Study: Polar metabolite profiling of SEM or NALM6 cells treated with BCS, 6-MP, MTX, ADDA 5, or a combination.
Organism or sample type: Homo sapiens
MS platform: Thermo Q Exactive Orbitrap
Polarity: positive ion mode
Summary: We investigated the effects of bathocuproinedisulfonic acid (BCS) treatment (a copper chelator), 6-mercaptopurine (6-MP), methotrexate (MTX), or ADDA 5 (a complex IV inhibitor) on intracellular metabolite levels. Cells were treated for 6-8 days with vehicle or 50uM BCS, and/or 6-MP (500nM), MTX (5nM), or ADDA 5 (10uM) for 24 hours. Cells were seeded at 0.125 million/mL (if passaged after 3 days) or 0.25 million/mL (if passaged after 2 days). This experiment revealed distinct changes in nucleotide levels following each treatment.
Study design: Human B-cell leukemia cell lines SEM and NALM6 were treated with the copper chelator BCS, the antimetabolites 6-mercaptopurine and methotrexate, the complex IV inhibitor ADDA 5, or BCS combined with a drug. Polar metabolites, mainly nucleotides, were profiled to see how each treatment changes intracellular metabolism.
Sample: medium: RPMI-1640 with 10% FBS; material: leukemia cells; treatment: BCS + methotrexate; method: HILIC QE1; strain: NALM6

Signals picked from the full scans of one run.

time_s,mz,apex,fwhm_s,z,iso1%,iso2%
653,196.016,1.6e5,24,-,-,-
653,139.988,1.6e5,15,-,-,-
653,199.015,1.4e5,18,-,-,-
653,113.963,1.1e5,16,-,-,-
653,115.964,1.1e5,15,-,-,-
653,271.997,8.8e4,15,-,-,-
653,200.012,7.9e4,13,-,-,-
653,151.096,5.2e4,57,-,-,-
653,330.336,4.8e4,46,-,-,-
653,307.990,4.1e4,11,-,-,-
653,171.040,4.1e4,36,-,-,-
653,415.172,3.4e4,13,-,-,-
655,307.077,7.4e5,15,1,12,-
655,156.990,6.0e5,15,-,-,-
655,154.990,5.7e5,20,-,-,-
655,164.067,2.9e5,23,-,-,-
655,158.986,2.4e5,18,-,-,-
655,88.112,6.7e4,77,-,-,-
655,213.035,5.4e4,13,-,-,-
655,234.148,4.9e4,41,-,-,-
655,197.103,4.1e4,21,-,-,-
655,190.107,4.0e4,47,-,-,-
655,142.122,4.0e4,49,-,-,-
657,366.066,3.1e5,20,1,10,-
657,226.974,2.2e5,16,-,-,-
657,123.040,2.0e5,21,-,-,-
657,537.038,1.5e5,31,-,-,-
657,230.970,1.2e5,16,-,-,-
657,195.025,1.2e5,18,-,-,-
657,617.948,1.0e5,16,-,-,-
657,263.050,8.1e4,8,-,-,-
657,706.224,7.0e4,23,-,-,-
657,599.002,6.4e4,13,-,-,-
657,182.077,5.8e4,49,-,-,-
657,388.048,5.7e4,31,-,-,-
657,229.973,5.6e4,16,-,-,-
657,365.025,5.5e4,47,-,-,-
657,133.079,4.9e4,31,-,-,-
657,198.185,4.8e4,28,-,-,-
657,188.128,4.3e4,54,-,-,-
657,445.382,4.0e4,42,-,-,-
657,374.362,4.0e4,33,-,-,-
657,395.093,3.9e4,6,-,-,-
657,147.080,3.6e4,16,-,-,-
657,467.113,3.2e4,10,-,-,-
658,157.988,1.2e5,16,-,-,-
658,621.443,9.3e4,23,-,-,-
658,157.080,7.7e4,46,-,-,-
658,705.938,7.0e4,33,-,-,-
658,277.103,5.8e4,23,-,-,-
658,211.002,4.8e4,20,-,-,-
658,112.095,4.6e4,42,-,-,-
658,163.111,4.5e4,39,-,-,-
658,214.180,4.3e4,41,-,-,-
658,166.064,4.1e4,11,-,-,-
658,152.995,3.8e4,13,-,-,-
658,502.242,3.8e4,31,-,-,-
660,590.089,1.3e5,16,-,-,-
660,152.056,5.4e4,18,-,-,-
660,505.080,5.2e4,10,-,-,-
660,157.060,5.2e4,31,-,-,-
660,205.060,4.3e4,60,-,-,-
660,160.097,4.0e4,46,-,-,-
660,500.123,3.9e4,13,-,-,-
662,176.103,9.5e4,51,-,-,-
662,507.259,6.0e4,33,-,-,-
662,238.089,5.3e4,33,-,-,-
662,141.051,5.2e4,24,-,-,-
662,421.335,4.7e4,38,-,-,-
662,117.113,4.2e4,21,-,-,-
663,124.083,3.4e5,5,-,-,-
663,710.077,1.8e5,7,-,-,-
663,124.124,1.0e5,15,-,-,-
663,126.087,4.0e4,26,-,-,-
663,166.013,3.2e4,21,-,-,-
665,828.756,4.1e4,29,-,-,-
666,144.065,4.4e5,59,-,-,-
666,126.055,3.8e5,28,-,-,-
666,319.065,1.1e5,51,-,-,-
666,203.150,9.4e4,21,-,-,-
666,428.083,7.8e4,16,-,-,-
666,115.039,6.4e4,47,-,-,-
666,176.082,5.3e4,69,-,-,-
666,212.164,4.0e4,26,-,-,-
666,142.086,3.7e4,42,-,-,-
666,348.055,3.3e4,28,-,-,-
668,454.096,2.7e5,13,-,-,-
668,519.260,1.2e5,44,-,-,-
668,226.159,3.8e4,21,-,-,-
670,125.084,5.0e5,8,-,-,-
670,199.107,8.6e4,87,-,-,-
670,621.318,7.8e4,44,-,-,-
670,503.230,6.6e4,83,-,-,-
670,485.219,4.5e4,33,-,-,-
670,255.100,4.1e4,13,-,-,-
670,244.088,4.1e4,29,-,-,-
670,178.159,4.0e4,47,-,-,-
670,278.121,3.6e4,15,-,-,-
671,263.087,1.7e5,16,-,-,-
671,249.071,1.4e5,16,-,-,-
